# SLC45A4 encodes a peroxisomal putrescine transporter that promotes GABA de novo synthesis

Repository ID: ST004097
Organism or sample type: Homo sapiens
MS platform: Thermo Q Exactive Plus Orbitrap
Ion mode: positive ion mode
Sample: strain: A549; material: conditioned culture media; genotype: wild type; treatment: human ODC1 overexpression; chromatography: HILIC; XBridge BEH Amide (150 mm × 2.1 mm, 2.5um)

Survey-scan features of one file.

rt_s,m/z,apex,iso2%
262,597.912,8.3e4,-
262,526.874,8.3e4,-
262,614.939,7.9e4,-
262,564.890,7.4e4,-
262,543.901,6.4e4,-
262,247.227,5.1e4,-
262,569.880,4.4e4,-
263,101.071,2.0e5,-
263,523.862,6.1e4,-
263,117.066,3.8e4,-
264,139.061,1.7e5,-
264,126.066,5.6e4,-
264,174.128,4.6e4,-
264,145.097,3.8e4,-
264,103.087,9.5e4,-
264,345.231,3.9e4,-
264,249.206,3.9e4,-
265,194.147,5.5e4,-
265,205.143,4.1e4,-
265,203.223,9.4e4,-
265,113.071,7.5e4,-
265,157.170,5.0e4,-
265,84.056,4.4e4,-
265,106.087,1.6e5,-
266,151.197,9.1e4,-
266,441.297,5.0e4,-
266,393.298,1.3e5,-
266,358.207,1.2e5,-
266,392.264,1.1e5,-
266,221.139,9.1e4,-
266,265.177,7.8e4,-
266,224.186,6.4e4,-
266,120.102,4.6e4,-
266,158.190,4.5e4,-
266,111.067,8.0e4,-
266,93.022,4.3e4,-
267,230.175,4.0e4,-
267,176.066,5.7e4,-
267,446.217,4.2e4,-
267,129.139,1.2e5,-
267,150.179,6.6e4,-
267,168.138,4.0e4,-
268,314.181,2.2e5,-
268,474.249,6.3e4,-
268,157.083,5.0e4,-
268,184.133,4.8e4,-
268,219.110,1.0e5,-
268,378.129,5.9e4,-
268,282.118,4.5e4,-
268,155.076,3.9e4,-
268,179.128,4.4e4,-
268,115.095,4.4e4,-
268,198.149,4.0e4,-
269,363.117,6.7e4,-
269,332.183,5.2e4,-
269,229.068,3.9e4,-
269,284.185,3.8e4,-
269,167.013,8.7e4,-
269,204.102,4.5e4,-
269,156.088,1.2e5,-
269,177.038,7.7e4,-
269,100.087,6.3e4,-
269,181.134,5.8e4,-
270,203.934,5.6e4,-
270,123.117,4.1e4,-
270,188.092,4.0e4,-
270,240.131,4.0e4,-
271,156.138,1.3e5,-
271,207.159,8.2e4,-
271,141.066,5.6e4,-
271,220.044,5.6e4,-
271,183.077,4.8e4,-
271,206.129,4.8e4,-
271,202.084,2.1e5,-
271,135.003,9.1e4,-
271,133.099,8.5e4,-
271,235.154,6.4e4,-
271,179.118,4.7e4,-
271,174.113,4.6e4,-
271,174.149,4.3e4,-
271,167.107,4.2e4,-
271,128.071,3.9e4,-
271,173.129,9.9e4,-
271,245.095,7.6e4,-
271,88.040,5.3e4,-
271,186.113,4.8e4,-
271,256.154,4.6e4,-
271,222.149,4.4e4,-
271,400.254,4.2e4,-
271,266.160,4.2e4,-
271,207.123,4.2e4,-
271,323.197,4.1e4,-
271,219.174,4.0e4,-
272,333.153,8.1e4,-
272,185.129,5.3e4,-
272,306.264,4.8e4,-
272,159.113,4.2e4,-
272,293.196,4.0e4,-
272,183.113,3.9e4,-
272,295.158,3.9e4,-
272,148.097,1.2e5,-
272,158.118,8.8e4,-
272,235.118,6.9e4,-
272,226.144,6.2e4,-
272,185.081,5.3e4,-
272,156.102,4.8e4,-
272,209.129,4.8e4,-
272,134.109,4.1e4,-
272,191.091,4.0e4,-
272,253.191,4.0e4,-
272,172.133,3.9e4,-
272,95.024,3.9e4,-
272,115.076,6.7e4,-
272,583.896,5.4e4,-
272,264.144,4.7e4,-
272,543.901,4.4e4,-
272,123.081,4.4e4,-
273,253.128,2.1e5,-
273,557.916,1.9e5,-
273,552.910,1.1e5,-
273,564.890,6.1e4,-
273,523.862,5.6e4,-
273,120.056,5.3e4,-
273,680.479,5.0e4,-
273,363.228,4.8e4,-
273,264.253,4.6e4,-
273,316.126,4.4e4,-
273,208.118,4.1e4,-
273,129.019,4.1e4,-
273,537.878,1.7e5,-
273,578.905,1.3e5,-
273,569.937,1.0e5,-
273,202.144,5.2e4,-
273,213.160,4.3e4,-
273,243.064,3.8e4,-
274,200.128,1.0e5,-
274,278.211,5.3e4,-
274,271.158,5.0e4,-
274,379.070,1.3e5,-
274,267.144,4.3e4,-
274,267.172,4.3e4,-
275,322.213,4.5e4,-
276,222.113,4.0e4,-
278,569.937,2.1e5,-
278,289.100,5.6e4,-
278,323.197,4.0e4,-
279,160.097,5.1e4,-
281,317.209,4.1e4,-
281,482.405,3.9e4,-
281,345.231,3.9e4,-
283,152.054,1.7e5,-
284,557.916,6.5e4,-
284,220.118,1.8e5,-
284,226.129,1.7e5,-
284,242.100,1.5e5,-
284,148.043,7.6e4,-
285,104.053,1.4e5,-
285,151.062,1.9e5,-
286,376.102,9.1e4,-
286,397.080,8.9e4,-
286,597.912,9.0e4,-
286,552.910,2.0e5,-
286,569.937,1.4e5,-
286,614.938,8.1e4,-
286,535.883,7.0e4,-
286,214.988,6.3e4,-
286,576.910,5.6e4,-
287,187.058,1.1e5,-
287,307.111,7.6e4,-
287,102.038,9.7e4,-
287,309.126,6.8e4,-
287,160.043,4.8e4,-
290,133.983,2.1e5,-
290,144.102,1.9e5,-
290,230.989,1.2e5,-
293,227.991,4.2e4,-
293,199.073,3.9e4,-
295,254.005,1.7e5,-
295,264.060,9.3e4,-
295,335.181,5.8e4,-
296,140.068,4.2e4,-
296,145.134,4.2e4,-
297,301.056,5.1e4,-
299,306.011,3.9e4,-
300,249.050,1.6e5,-
300,287.100,4.7e4,-
301,269.016,1.4e5,-
301,259.105,5.2e4,-
301,571.932,1.8e5,-
301,578.906,6.8e4,-
301,552.910,6.2e4,-
301,267.065,3.9e4,-
301,228.196,5.8e4,-
301,210.041,4.0e4,-
302,401.207,1.2e5,-
302,420.279,8.3e4,-
302,163.983,5.2e4,-
302,289.293,3.9e4,-
302,247.034,1.1e5,-
303,94.066,4.4e4,-
303,232.023,7.8e4,-
306,403.101,3.9e4,-
307,139.050,2.1e5,-
307,265.177,7.8e4,-
307,209.173,4.5e4,-
308,363.228,4.1e4,-
308,488.395,3.9e4,-
309,304.285,5.7e4,-
309,129.018,3.8e4,-
310,291.253,4.2e4,-
310,165.076,4.0e4,-
310,227.991,5.4e4,-
310,322.186,3.9e4,-
311,133.983,1.8e5,-
311,182.102,6.7e4,-
312,182.978,2.0e5,-
312,230.248,5.6e4,-
313,282.191,5.8e4,-
313,369.223,5.8e4,-
313,200.201,5.2e4,-
313,327.141,6.7e4,-
313,160.062,5.8e4,-
313,166.098,5.4e4,-
313,459.805,4.2e4,-
313,393.264,7.8e4,-
313,636.417,7.4e4,-
313,326.217,4.9e4,-
313,332.183,4.5e4,-
313,372.259,4.1e4,-
313,724.469,4.0e4,-
313,168.138,4.0e4,-
314,101.071,1.8e5,-
314,504.338,8.9e4,-
314,226.034,8.9e4,-
314,169.170,5.6e4,-
314,243.083,4.6e4,-
314,219.134,1.3e5,-
314,459.304,8.9e4,-
314,415.278,8.9e4,-
315,263.160,1.6e5,-
315,297.217,1.3e5,-
315,307.186,1.2e5,-
315,328.212,9.8e4,-
315,90.092,9.1e4,-
315,437.291,8.6e4,-
315,548.364,8.1e4,-
315,460.312,7.9e4,-
315,207.018,6.1e4,-
315,680.442,5.8e4,-
315,344.207,5.8e4,-
315,178.986,5.2e4,-
315,119.049,5.0e4,-
315,395.239,4.9e4,-
315,267.180,4.9e4,-
315,91.055,4.7e4,-
315,147.044,4.4e4,-
315,525.343,4.2e4,-
315,123.044,9.1e4,-
315,481.317,7.1e4,-
315,416.286,6.0e4,-
315,214.983,5.6e4,-
315,503.330,5.5e4,-
315,234.170,5.5e4,-
315,240.180,5.2e4,-
315,241.116,4.8e4,-
315,211.181,4.4e4,-
315,193.002,1.3e5,-
315,351.213,8.4e4,-
315,355.233,5.3e4,-
315,174.149,4.2e4,-
315,652.412,3.8e4,-
316,226.180,1.6e5,-
316,138.055,1.1e5,-
316,592.390,7.2e4,-
316,608.386,5.7e4,-
316,368.254,4.3e4,-
316,520.333,1.0e5,-
316,564.359,8.8e4,-
316,185.165,6.7e4,-
316,282.119,6.4e4,-
316,389.257,5.5e4,-
316,194.997,4.9e4,-
316,220.044,4.8e4,-
316,163.100,7.1e4,-
316,200.968,4.3e4,-
318,694.923,6.6e4,-
318,432.280,2.0e5,-
318,107.967,1.6e5,-
318,584.356,1.5e5,-
318,476.307,1.5e5,-
318,650.395,1.3e5,-
318,672.409,1.1e5,-
318,606.871,1.0e5,-
318,345.231,7.0e4,-
318,518.819,6.4e4,-
318,205.033,6.3e4,-
318,208.934,5.9e4,-
318,452.278,5.7e4,-
319,226.045,4.5e4,-
319,628.382,1.4e5,-
319,738.448,4.8e4,-
319,716.936,4.6e4,-
319,606.369,1.6e5,-
319,562.343,1.6e5,-
319,694.422,8.8e4,-
319,672.911,7.9e4,-
319,651.399,4.3e4,-
319,197.128,4.2e4,-
319,250.058,4.0e4,-
320,584.858,9.7e4,-
320,716.435,5.7e4,-
320,474.291,9.1e4,-
321,540.330,1.3e5,-
321,518.317,1.3e5,-
321,628.884,1.1e5,-
321,496.304,1.0e5,-
321,261.131,1.0e5,-
321,650.897,8.5e4,-
321,562.845,8.1e4,-
321,119.085,4.6e4,-
321,607.373,4.5e4,-
321,149.084,4.0e4,-
321,174.113,8.2e4,-
321,305.158,5.2e4,-
321,80.948,4.4e4,-
321,585.360,3.8e4,-
322,323.197,5.3e4,-
322,203.092,4.2e4,-
323,82.053,4.1e4,-
323,93.022,4.0e4,-
324,253.044,9.6e4,-
324,322.213,6.6e4,-
324,430.265,5.9e4,-
324,232.047,5.4e4,-
324,460.275,4.0e4,-
324,200.034,1.2e5,-
324,245.099,9.5e4,-
324,166.054,4.7e4,-
324,239.978,4.7e4,-
325,201.073,1.1e5,-
325,183.160,4.7e4,-
325,213.153,4.2e4,-
325,392.288,4.1e4,-
326,178.123,1.6e5,-
326,160.181,4.6e4,-
326,192.138,4.0e4,-
326,206.027,5.1e4,-
326,186.995,4.7e4,-
326,258.030,4.1e4,-
326,247.004,4.0e4,-
326,161.165,3.9e4,-
326,185.021,6.9e4,-
327,124.024,5.0e4,-
327,588.958,3.8e4,-
327,280.954,5.7e4,-
327,111.017,4.7e4,-
328,128.954,1.4e5,-
328,139.988,1.5e5,-
328,225.072,1.2e5,-
328,262.982,8.9e4,-
328,275.110,8.6e4,-
328,206.077,8.2e4,-
328,158.012,7.2e4,-
328,184.057,5.6e4,-
328,183.061,5.4e4,-
328,597.912,4.0e4,-
328,126.066,3.9e4,-
328,199.039,1.0e5,-
328,309.217,6.3e4,-
328,143.118,6.2e4,-
328,256.024,5.3e4,-
328,318.264,5.3e4,-
328,451.288,4.3e4,-
328,267.144,3.9e4,-
329,182.032,2.1e5,-
329,614.938,5.0e4,-
329,159.113,4.6e4,-
330,213.160,4.0e4,-
330,250.995,5.5e4,-
330,227.991,5.2e4,-
331,268.175,5.1e4,-
331,136.149,7.6e4,-
331,210.019,5.2e4,-
331,137.156,1.3e5,-
331,181.015,4.6e4,-
332,203.934,5.4e4,-
333,135.131,6.0e4,-
333,160.097,5.1e4,-
333,250.057,4.1e4,-
333,93.022,4.1e4,-
333,169.986,6.5e4,-
334,204.123,1.3e5,-
334,148.004,4.5e4,-
335,209.138,4.3e4,-
335,317.209,4.0e4,-
335,162.907,2.0e5,-
335,104.071,1.9e5,-
335,247.885,4.1e4,-
336,139.018,4.2e4,-
336,416.249,5.6e4,-
